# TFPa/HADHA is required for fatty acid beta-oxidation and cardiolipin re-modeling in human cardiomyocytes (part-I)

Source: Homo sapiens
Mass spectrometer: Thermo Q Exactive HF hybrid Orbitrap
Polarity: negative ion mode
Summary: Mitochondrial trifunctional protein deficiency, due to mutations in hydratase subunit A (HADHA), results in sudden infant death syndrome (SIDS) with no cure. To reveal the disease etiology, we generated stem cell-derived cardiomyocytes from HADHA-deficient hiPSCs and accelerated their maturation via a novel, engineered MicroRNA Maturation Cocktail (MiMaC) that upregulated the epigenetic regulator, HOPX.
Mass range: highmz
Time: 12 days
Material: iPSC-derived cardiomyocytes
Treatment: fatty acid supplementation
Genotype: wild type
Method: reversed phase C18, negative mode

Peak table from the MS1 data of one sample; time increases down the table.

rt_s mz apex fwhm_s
320 1546.1283 3.1e4 2
320 1690.1443 1.3e4 1
320 1561.1604 8.6e4 2
320 1549.1804 3.3e4 1
320 1670.1238 1.8e4 3
320 1685.1319 1.8e4 2
320 1676.1239 1.4e4 3
321 1422.0314 8.4e4 3
321 1424.0376 8.2e4 3
321 1614.1736 4.9e4 3
321 1572.1192 4.2e4 3
321 1925.3051 3.2e4 2
321 1452.0822 2.3e4 2
321 1466.0871 1.8e4 2
321 1345.0510 1.3e4 2
321 1241.7804 2.6e4 2
321 1311.9143 2.2e4 2
321 1407.0486 2.2e4 4
321 1909.3306 2.1e4 2
321 1279.9954 1.6e4 9
321 1209.7337 1.3e4 2
321 1606.1267 3.7e4 2
321 1570.0910 2.0e4 2
321 1640.1888 1.7e4 2
321 1339.4335 1.3e4 2
321 1710.1460 1.3e4 2
322 1600.1484 7.5e4 3
322 1586.1733 5.7e4 3
322 1260.7925 7.5e4 3
322 1875.2911 5.1e4 2
322 1654.2003 4.8e4 2
322 1935.3531 4.6e4 2
322 1649.1615 3.4e4 2
322 1575.2132 3.0e4 2
322 1632.1405 2.5e4 2
322 1251.7915 2.3e4 3
322 1925.9239 1.6e4 2
322 1466.0593 1.5e4 2
322 1928.3198 1.4e4 3
322 1267.7858 1.8e4 2
322 1945.3187 1.6e4 2
322 1249.7769 1.5e4 2
322 1722.1516 1.4e4 3
323 1939.4397 4.6e4 5
323 1943.3236 2.0e4 2
323 1252.7958 1.4e4 2
323 1579.3650 6.0e4 4
323 1940.9447 3.1e4 3
323 1579.4855 3.0e4 4
323 1737.1597 2.9e4 6
323 1914.9338 3.0e4 4
323 1912.9164 2.4e4 4
323 1914.4237 5.5e4 5
324 1579.4153 6.6e4 4
324 1578.4809 2.8e4 4
324 1958.9655 1.7e4 1
324 1915.4223 1.7e4 3
324 1958.4497 1.5e4 3
324 1504.1305 6.7e4 4
324 1551.1168 7.7e4 4
324 1738.1664 1.5e4 3
325 1577.9235 7.2e4 4
325 1487.1126 6.7e4 5
325 1505.1337 6.0e4 4
325 1578.9770 5.9e4 1
325 1584.1763 3.9e4 4
325 1938.9325 3.3e4 5
325 1579.9317 3.1e4 3
325 1578.8562 2.2e4 3
325 1613.1940 2.1e4 4
325 1913.9265 5.2e4 4
325 1569.1723 3.5e4 5
325 1733.7358 1.9e4 2
325 1264.8338 1.4e4 2
325 1564.3898 1.4e4 4
325 1351.9372 3.4e4 2
325 1622.1954 1.9e4 4
326 1736.1537 3.1e4 5
326 1731.7295 1.9e4 2
326 1352.4445 4.3e4 3
327 1548.1230 7.7e4 9
327 1588.1873 2.5e4 3
327 1636.1352 2.1e4 5
327 1278.0370 1.5e4 2
327 1945.3083 1.5e4 2
327 1951.4373 1.4e4 1
327 1710.1874 4.6e4 4
327 1598.1374 4.2e4 7
327 1952.9440 1.6e4 2
327 1758.2445 1.4e4 1
327 1696.1708 4.7e4 3
327 1546.1197 3.5e4 3
327 1532.0910 1.7e4 4
327 1551.2101 1.5e4 4
327 1964.4455 1.4e4 2
327 1364.9442 1.3e4 2
327 1747.1880 1.4e4 2
328 1672.1731 7.6e4 5
328 1686.1880 7.6e4 4
328 1664.1858 6.9e4 3
